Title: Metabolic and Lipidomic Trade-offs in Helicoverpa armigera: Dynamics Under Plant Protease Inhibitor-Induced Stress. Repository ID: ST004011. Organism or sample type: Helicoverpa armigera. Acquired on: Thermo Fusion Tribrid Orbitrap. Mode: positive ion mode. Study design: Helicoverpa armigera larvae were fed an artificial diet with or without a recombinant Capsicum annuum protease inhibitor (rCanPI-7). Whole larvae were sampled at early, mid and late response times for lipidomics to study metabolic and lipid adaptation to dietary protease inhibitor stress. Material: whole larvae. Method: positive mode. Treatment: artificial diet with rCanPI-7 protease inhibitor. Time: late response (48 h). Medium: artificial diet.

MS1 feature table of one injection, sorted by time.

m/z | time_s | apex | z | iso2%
1028.861 | 851 | 1.6e5 | - | -
680.693 | 851 | 1.5e5 | - | -
784.652 | 851 | 1.5e5 | - | -
655.570 | 851 | 1.4e5 | - | -
984.824 | 851 | 1.1e5 | - | -
994.332 | 851 | 1.1e5 | - | -
391.285 | 851 | 1.1e5 | - | -
614.485 | 851 | 9.7e4 | - | -
297.242 | 851 | 9.0e4 | - | -
468.390 | 851 | 6.2e4 | - | -
666.640 | 852 | 9.1e5 | 1 | -
835.680 | 852 | 5.5e5 | 1 | -
888.717 | 852 | 3.6e5 | - | -
724.683 | 852 | 2.0e5 | - | -
740.677 | 854 | 1.1e6 | 1 | -
872.740 | 854 | 8.0e5 | - | -
913.726 | 854 | 5.5e5 | 1 | -
885.766 | 854 | 2.7e5 | - | -
830.665 | 854 | 1.9e5 | - | -
958.844 | 854 | 1.9e5 | 1 | -
972.860 | 854 | 1.8e5 | - | -
293.211 | 854 | 1.7e5 | - | -
936.773 | 854 | 9.7e4 | - | -
797.664 | 856 | 1.0e6 | - | -
946.827 | 856 | 8.7e5 | - | -
874.768 | 860 | 1.1e6 | - | -
821.734 | 860 | 1.1e6 | - | -
686.613 | 860 | 4.9e5 | - | -
211.184 | 860 | 3.3e5 | - | -
970.718 | 861 | 9.3e5 | - | -
224.445 | 861 | 8.0e5 | - | -
217.688 | 861 | 4.2e5 | - | -
920.772 | 861 | 4.1e5 | - | -
555.354 | 861 | 3.2e5 | - | -
217.690 | 861 | 2.6e5 | - | -
958.787 | 863 | 7.4e5 | - | -
959.791 | 865 | 9.0e5 | - | -
880.797 | 865 | 7.9e5 | 1 | -
754.693 | 865 | 6.3e5 | 1 | -
922.787 | 866 | 1.1e6 | - | -
917.701 | 866 | 1.1e6 | - | -
1012.892 | 866 | 2.9e5 | - | -
932.828 | 868 | 1.0e6 | 1 | -
463.146 | 868 | 5.8e5 | - | -
910.787 | 870 | 9.8e5 | - | -
464.144 | 870 | 3.4e5 | - | -
214.688 | 870 | 2.5e5 | - | -
825.696 | 872 | 9.4e5 | - | -
935.792 | 875 | 5.5e5 | - | -
224.699 | 877 | 1.1e6 | - | -
218.195 | 877 | 1.1e6 | - | -
224.946 | 877 | 1.1e6 | - | -
218.442 | 877 | 9.6e5 | - | -
224.949 | 877 | 7.7e5 | - | -
218.445 | 877 | 7.0e5 | - | -
865.175 | 877 | 5.8e5 | - | -
934.786 | 877 | 5.7e5 | - | -
881.485 | 877 | 4.3e5 | - | -
938.817 | 877 | 3.4e5 | - | -
961.805 | 879 | 1.0e6 | - | -
881.760 | 879 | 7.7e5 | - | -
960.803 | 879 | 7.4e5 | - | -
890.848 | 879 | 6.0e5 | - | -
906.832 | 880 | 5.5e5 | 1 | -
221.408 | 880 | 2.8e5 | - | -
782.724 | 882 | 9.8e5 | - | -
939.817 | 882 | 4.7e5 | - | -
934.844 | 882 | 4.6e5 | - | -
218.949 | 890 | 8.9e5 | - | -
948.858 | 890 | 6.4e5 | - | -
225.450 | 890 | 6.1e5 | - | -
225.453 | 890 | 5.1e5 | - | -
874.866 | 892 | 1.1e6 | - | -
225.199 | 892 | 9.3e5 | - | -
854.730 | 892 | 8.3e5 | - | -
875.710 | 894 | 1.1e6 | - | -
883.525 | 894 | 7.8e5 | - | -
908.873 | 894 | 7.0e5 | - | -
892.839 | 894 | 6.9e5 | - | -
225.202 | 894 | 6.1e5 | - | -
203.086 | 894 | 5.5e5 | - | -
202.078 | 896 | 7.8e5 | - | -
900.720 | 896 | 7.1e5 | - | -
212.192 | 897 | 3.5e5 | - | -
941.837 | 897 | 3.1e5 | - | -
902.868 | 906 | 8.5e5 | - | -
212.698 | 907 | 3.5e5 | - | -
219.202 | 909 | 9.3e5 | - | -
881.815 | 909 | 7.7e5 | - | -
869.149 | 909 | 5.8e5 | - | -
884.556 | 909 | 5.6e5 | - | -
876.910 | 909 | 4.9e5 | - | -
225.954 | 909 | 3.4e5 | - | -
219.450 | 911 | 8.8e5 | - | -
938.818 | 911 | 7.6e5 | 1 | -
219.453 | 911 | 6.7e5 | - | -
551.504 | 911 | 6.0e5 | - | -
225.703 | 911 | 4.3e5 | - | -
225.706 | 911 | 4.1e5 | - | -
212.695 | 911 | 3.7e5 | - | -
